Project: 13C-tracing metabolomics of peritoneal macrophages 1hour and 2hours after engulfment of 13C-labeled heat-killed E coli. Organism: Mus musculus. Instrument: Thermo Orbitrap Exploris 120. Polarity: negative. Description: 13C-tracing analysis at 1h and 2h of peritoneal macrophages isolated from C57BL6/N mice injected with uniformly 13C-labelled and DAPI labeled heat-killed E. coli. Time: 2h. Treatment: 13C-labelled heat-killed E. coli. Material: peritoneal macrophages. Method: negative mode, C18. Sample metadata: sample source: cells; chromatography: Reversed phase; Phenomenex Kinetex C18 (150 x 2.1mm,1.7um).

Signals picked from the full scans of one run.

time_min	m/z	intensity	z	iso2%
3.44	521.219	1.1e5	-	-
3.44	774.636	7.9e4	-	-
3.44	281.129	7.8e4	-	-
3.44	673.481	8.5e4	-	-
3.44	703.595	7.8e4	-	-
3.44	854.503	7.2e4	-	-
3.45	903.525	1.4e5	-	-
3.45	661.376	1.2e5	-	-
3.45	444.262	1.1e5	-	-
3.45	714.545	1.1e5	-	-
3.45	158.912	9.4e4	-	-
3.45	754.551	8.9e4	-	-
3.45	443.226	8.9e4	-	-
3.45	766.573	7.6e4	-	-
3.45	140.986	8.8e4	-	-
3.45	565.245	8.0e4	-	-
3.46	822.560	3.6e5	-	-
3.46	509.386	3.4e5	1	-
3.46	278.050	2.5e5	-	-
3.46	127.341	1.3e5	-	-
3.46	160.943	1.3e5	-	-
3.46	660.381	1.3e5	-	-
3.46	747.517	9.0e4	-	-
3.46	172.843	8.1e4	-	-
3.46	525.357	7.8e4	-	-
3.46	701.513	7.3e4	-	-
3.46	544.450	6.8e4	-	-
3.46	731.436	3.0e5	-	-
3.46	389.325	1.5e5	-	-
3.46	738.540	9.4e4	-	-
3.46	147.019	8.2e4	-	-
3.46	712.988	8.0e4	-	-
3.46	311.981	7.9e4	-	-
3.46	604.354	7.1e4	-	-
3.46	681.544	2.3e5	-	-
3.46	802.514	7.2e4	-	-
3.47	369.268	4.5e5	-	-
3.47	518.281	1.1e5	-	-
3.47	351.087	8.5e4	-	-
3.47	313.165	8.1e4	-	-
3.47	96.020	7.9e4	-	-
3.47	523.341	7.8e4	-	-
3.47	837.486	7.4e4	-	-
3.47	160.937	2.5e5	-	-
3.47	837.549	1.1e5	-	-
3.47	309.174	1.1e5	-	-
3.47	299.045	1.1e5	-	-
3.47	517.261	8.5e4	-	-
3.48	365.250	4.6e5	-	-
3.48	367.246	2.4e5	-	-
3.48	389.293	2.3e5	-	-
3.48	91.317	1.8e5	-	-
3.48	127.341	1.3e5	-	-
3.48	315.254	1.3e5	-	-
3.48	248.973	1.2e5	-	-
3.48	511.334	1.1e5	-	-
3.48	306.196	9.1e4	-	-
3.48	375.287	8.9e4	-	-
3.48	774.636	8.8e4	-	-
3.48	716.524	7.9e4	-	-
3.48	734.498	7.9e4	-	-
3.48	137.899	6.4e4	-	-
3.48	110.899	1.5e5	-	-
3.48	575.248	1.2e5	-	-
3.48	538.396	8.0e4	-	-
3.48	229.067	7.9e4	-	-
3.48	144.041	7.8e4	-	-
3.49	493.188	1.0e5	-	-
3.49	149.905	9.8e4	-	-
3.49	125.900	9.1e4	-	-
3.49	256.846	1.4e5	-	-
3.49	753.589	1.3e5	-	-
3.49	185.075	8.5e4	-	-
3.49	417.210	7.5e4	-	-
3.49	853.509	6.8e4	-	-
3.50	99.926	4.0e5	-	-
3.50	194.906	3.0e5	-	-
3.50	94.981	1.4e5	-	-
3.50	823.563	2.9e5	1	-
3.50	681.552	2.6e5	-	-
3.50	704.569	1.8e5	-	-
3.50	808.563	1.1e5	-	-
3.50	754.551	1.1e5	-	-
3.50	149.995	9.2e4	-	-
3.50	305.216	9.0e4	-	-
3.50	797.548	3.6e5	-	-
3.50	525.201	2.6e5	-	-
3.50	649.303	2.5e5	1	-
3.50	366.222	1.9e5	-	-
3.50	509.342	1.9e5	-	-
3.50	701.533	1.7e5	-	-
3.50	563.248	1.7e5	-	-
3.50	429.245	1.2e5	-	-
3.50	829.570	1.0e5	-	-
3.50	127.001	9.5e4	-	-
3.51	822.579	3.0e5	-	-
3.51	876.506	2.9e5	-	-
3.51	824.647	1.6e5	-	-
3.51	739.513	1.5e5	-	-
3.51	178.067	1.4e5	-	-
3.51	778.576	1.3e5	-	-
3.51	736.531	1.2e5	-	-
3.51	840.567	1.1e5	-	-
3.51	526.378	9.7e4	-	-
3.51	536.406	8.1e4	-	-
3.51	88.284	8.0e4	-	-
3.51	127.841	5.8e4	-	-
3.51	572.328	5.2e5	-	-
3.51	821.649	4.6e5	-	-
3.51	156.945	4.2e5	-	-
3.51	389.293	2.0e5	-	-
3.51	847.582	1.4e5	-	-
3.51	878.519	1.3e5	-	-
3.51	415.211	1.0e5	-	-
3.51	817.580	1.0e5	-	-
3.51	281.129	8.5e4	-	-
3.51	701.513	8.4e4	-	-
3.51	351.087	7.8e4	-	-
3.51	187.098	7.8e4	-	-
3.51	673.965	7.3e4	-	-
3.51	169.834	7.1e4	-	-
3.52	134.897	4.2e5	-	-
3.52	160.937	2.6e5	-	-
3.52	524.381	1.8e5	-	-
3.52	805.579	1.1e5	-	-
3.52	255.088	1.1e5	-	-
3.52	854.503	1.1e5	-	-
3.52	521.387	1.1e5	-	-
3.52	837.548	1.0e5	-	-
3.52	178.913	7.9e4	-	-
3.52	202.076	7.5e4	-	-
3.52	150.887	6.4e4	-	-
3.52	389.326	1.7e5	-	-
3.52	365.289	9.1e4	-	-
3.52	443.225	7.9e4	-	-
3.53	790.552	1.3e5	-	-
3.53	454.274	8.0e4	-	-
3.53	753.546	7.4e4	-	-
3.53	904.535	5.4e4	-	-
3.53	160.937	2.5e5	-	-
3.53	673.481	1.1e5	-	-
3.53	647.466	7.7e4	-	-
3.53	753.565	7.6e4	-	-
3.54	83.025	4.3e5	-	-
3.54	420.153	2.5e5	-	-
3.54	747.517	1.3e5	-	-
3.54	166.994	1.0e5	-	-
3.54	277.057	8.2e4	-	-
3.54	830.959	1.8e5	-	-
3.54	713.426	1.2e5	-	-
3.54	407.060	1.0e5	-	-
3.54	240.081	9.9e4	-	-
3.54	785.669	9.2e4	-	-
3.54	202.082	8.2e4	-	-
3.54	766.572	7.6e4	-	-
3.55	871.691	1.1e5	-	-
3.55	778.556	8.9e4	-	-
3.55	591.343	9.4e4	-	-
3.55	595.370	7.7e4	-	-
3.55	146.035	6.0e4	-	-
3.55	702.543	8.1e4	-	-
3.55	754.551	7.3e4	-	-
3.56	158.942	8.1e4	-	-
3.56	336.966	7.6e4	-	-
3.56	339.230	7.2e4	-	-
3.56	738.507	9.9e4	-	-
3.56	429.245	7.5e4	-	-
3.56	396.296	6.0e4	-	-
3.57	439.301	1.5e5	-	-
3.57	930.608	7.1e4	-	-
3.57	154.869	2.2e5	-	-
3.57	763.511	8.5e4	-	-
3.58	446.243	5.0e5	-	-
3.58	365.250	4.0e5	-	-
3.58	367.246	2.6e5	-	-
3.58	160.937	2.0e5	-	-
3.58	509.330	1.9e5	-	-
3.58	735.538	1.7e5	-	-
3.58	798.555	1.6e5	1	-
3.58	127.341	1.4e5	-	-
3.58	573.323	1.3e5	-	-
3.58	844.481	1.3e5	-	-
3.58	511.334	1.2e5	-	-
3.58	402.164	1.1e5	-	-
3.58	395.239	1.0e5	-	-
3.58	817.579	9.6e4	-	-
3.58	443.226	7.3e4	-	-
3.58	647.306	4.6e5	-	-
3.58	523.350	3.3e5	-	-
3.58	525.374	2.7e5	-	-
3.58	758.527	1.7e5	-	-
3.58	68.174	1.7e5	-	-
3.58	343.220	1.2e5	-	-
3.58	493.188	1.0e5	-	-
3.58	587.323	9.1e4	-	-
3.58	615.371	8.5e4	-	-
3.58	144.041	8.1e4	-	-
3.58	351.087	7.5e4	-	-
3.58	70.816	7.2e4	-	-
3.58	65.482	7.1e4	-	-
3.59	589.469	3.5e5	1	-
3.59	341.223	2.6e5	-	-
3.59	329.270	2.3e5	-	-
3.59	344.170	2.1e5	-	-
3.59	567.536	2.0e5	-	-
3.59	444.261	1.5e5	-	-
3.59	733.434	1.4e5	-	-
3.59	277.058	7.9e4	-	-
3.59	200.986	7.0e4	-	-
3.59	547.235	7.0e4	-	-
3.59	788.524	6.2e4	-	-
3.59	279.047	4.8e5	-	-
3.59	537.394	2.3e5	-	-
3.59	348.093	1.0e5	-	-
3.59	808.562	1.0e5	-	-
3.59	529.297	8.0e4	-	-
3.59	383.190	7.0e4	-	-
3.59	445.372	5.1e5	1	-
3.59	844.563	2.5e5	-	-
3.59	91.317	1.8e5	-	-
3.59	824.572	1.3e5	-	-
3.59	481.115	1.1e5	-	-
3.59	397.235	9.7e4	-	-
3.59	215.033	7.1e4	-	-
3.60	437.305	2.2e5	-	-
3.60	275.071	2.0e5	-	-
3.60	713.426	1.2e5	-	-
3.60	518.281	8.4e4	-	-
3.60	650.521	6.1e4	-	-
3.60	648.308	2.0e5	-	-
3.60	716.523	7.9e4	-	-
3.60	307.194	7.8e4	-	-
3.61	757.524	2.6e5	-	-
3.61	681.543	1.8e5	-	-
3.61	268.059	1.6e5	-	-
3.61	337.018	1.2e5	-	-
3.61	680.576	1.1e5	-	-
3.61	91.816	8.5e4	-	-
3.61	447.236	2.1e5	-	-
3.61	351.231	1.5e5	-	-
3.61	846.558	9.8e4	-	-
3.61	802.554	7.9e4	-	-
3.61	127.841	6.6e4	-	-
3.62	174.840	9.5e4	-	-
3.62	830.958	7.8e4	2	-
3.62	365.290	6.4e4	-	-
3.62	447.244	6.0e4	-	-
3.62	409.291	2.5e5	-	-
3.62	383.257	1.4e5	-	-
3.62	309.280	1.3e5	-	-
3.62	705.581	1.2e5	-	-
3.62	444.262	1.1e5	-	-
3.62	413.231	1.0e5	-	-
3.62	438.307	8.5e4	-	-
3.62	341.161	8.1e4	-	-
3.63	80.917	5.3e5	-	-
3.63	655.455	3.5e5	1	-
3.63	276.058	3.5e5	-	-
3.63	509.386	3.0e5	-	-
3.63	823.645	2.8e5	-	-
3.63	75.284	2.6e5	-	-
3.63	737.516	2.3e5	-	-
3.63	91.317	1.8e5	-	-
3.63	127.341	1.4e5	-	-
3.63	845.632	1.1e5	-	-
3.63	585.528	1.0e5	-	-
3.63	411.288	9.2e4	-	-
3.63	587.323	8.9e4	-	-
3.63	458.261	8.0e4	-	-
3.63	398.258	7.6e4	-	-
3.63	831.594	7.4e4	-	-
3.63	127.001	7.3e4	-	-
3.63	429.245	6.8e4	-	-
3.63	750.544	2.6e5	-	-
3.63	749.533	2.4e5	-	-
3.63	591.334	1.6e5	-	-
3.63	291.066	1.5e5	-	-
3.63	341.044	1.5e5	-	-
3.63	345.174	1.3e5	-	-
3.63	781.572	9.7e4	-	-
3.63	152.884	9.6e4	-	-
3.63	349.073	9.0e4	-	-
3.64	369.269	3.4e5	-	-
3.64	349.091	3.2e5	-	-
3.64	682.547	1.5e5	-	-
3.64	509.394	1.2e5	-	-
3.64	75.506	1.1e5	-	-
3.64	831.960	9.9e4	-	-
3.64	794.571	7.9e4	-	-
3.64	344.170	2.2e5	-	-
3.64	547.422	1.2e5	-	-
3.64	160.943	9.4e4	-	-
3.64	202.082	7.4e4	-	-
3.64	443.225	6.1e4	-	-
3.64	734.534	3.4e5	-	-
3.64	762.529	8.6e4	-	-
3.65	365.253	2.8e5	-	-
3.65	513.303	1.0e5	-	-
3.65	415.211	7.9e4	-	-
3.65	702.541	7.8e4	-	-
3.65	365.251	3.9e5	-	-
3.65	365.164	3.8e5	-	-
3.65	822.651	3.0e5	-	-
3.65	449.295	2.7e5	-	-
3.65	389.293	2.3e5	-	-
3.65	108.902	1.9e5	-	-
3.65	174.042	1.2e5	-	-
3.65	850.491	9.8e4	-	-
3.66	83.025	4.2e5	-	-
3.66	594.376	3.0e5	-	-
3.66	736.532	1.5e5	-	-
3.66	767.543	1.5e5	-	-
3.66	847.582	1.3e5	-	-
3.66	381.240	1.3e5	-	-
3.66	581.401	1.2e5	-	-
3.66	714.544	1.1e5	-	-
3.66	779.577	1.0e5	-	-
3.66	229.067	8.4e4	-	-
3.66	713.426	7.8e4	-	-
3.66	187.061	6.2e4	-	-
3.66	617.482	1.5e5	-	-
3.66	423.145	1.2e5	-	-
3.66	371.138	8.9e4	-	-
3.67	389.323	1.5e5	-	-
3.67	125.900	1.3e5	-	-
3.67	539.326	9.7e4	-	-
3.67	351.087	8.7e4	-	-
3.67	145.033	5.9e4	-	-
3.67	770.529	2.2e5	-	-
3.67	352.207	1.8e5	-	-
3.67	551.363	1.3e5	-	-
3.67	754.551	1.2e5	-	-
3.67	392.317	1.1e5	-	-
3.67	75.395	9.8e4	-	-
3.67	313.114	9.8e4	-	-
3.67	176.884	8.7e4	-	-
3.67	115.921	6.4e4	-	-
3.68	762.508	2.4e5	-	-
3.68	681.544	1.8e5	-	-
3.68	823.583	1.8e5	-	-
3.68	367.246	1.7e5	-	-
3.68	845.566	1.5e5	-	-
3.68	202.970	1.4e5	-	-
3.68	147.959	1.1e5	-	-
3.68	756.591	8.8e4	-	-
3.68	781.572	8.6e4	-	-
3.68	112.015	8.4e4	-	-
3.68	596.348	8.0e4	-	-
3.68	255.088	8.0e4	-	-
3.68	570.466	2.4e5	-	-
3.68	521.397	1.6e5	-	-
3.68	824.575	1.5e5	-	-
3.68	701.533	1.5e5	-	-
3.68	597.368	1.4e5	-	-
3.68	147.019	1.0e5	-	-
3.68	742.539	1.0e5	-	-
3.68	293.176	9.3e4	-	-
3.68	687.579	3.7e5	1	-
3.68	377.299	3.0e5	-	-
3.68	852.506	2.0e5	1	76
3.68	765.568	1.8e5	-	-
3.68	770.571	1.7e5	-	-
3.68	850.647	1.4e5	-	-
3.68	215.092	1.3e5	-	-
3.68	808.563	1.1e5	-	-
3.68	259.119	8.8e4	-	-
3.68	747.565	7.8e4	-	-
3.68	353.199	7.3e4	-	-
3.69	579.358	5.3e5	1	-
3.69	737.537	2.9e5	-	-
3.69	702.597	2.8e5	-	-
3.69	411.170	2.0e5	-	-
3.69	686.471	1.5e5	-	-
3.69	161.100	1.4e5	-	-
3.69	281.249	1.0e5	-	-
3.69	720.498	8.2e4	-	-
3.69	128.010	3.4e5	-	-
3.69	453.271	3.3e5	-	-
3.69	87.009	2.2e5	-	-
3.69	752.560	2.1e5	-	-
3.69	160.938	2.0e5	-	-
3.69	307.194	1.4e5	-	-
3.69	273.979	1.4e5	-	-
3.69	763.512	1.3e5	-	-
3.69	367.216	1.2e5	-	-
3.69	171.048	1.1e5	-	-
3.69	516.323	1.1e5	-	-
3.69	178.039	7.1e4	-	-
3.70	722.513	4.8e5	1	-
3.70	329.288	4.0e5	1	42
3.70	425.186	3.4e5	-	-
3.70	728.560	3.3e5	1	-
3.70	673.464	2.8e5	2	-
3.70	748.529	2.5e5	-	-
3.70	766.539	2.5e5	-	-
3.70	746.513	2.2e5	1	-
3.70	750.545	1.9e5	1	-
3.70	773.634	1.8e5	-	-
3.70	299.044	1.6e5	-	-
3.70	759.618	1.5e5	-	-
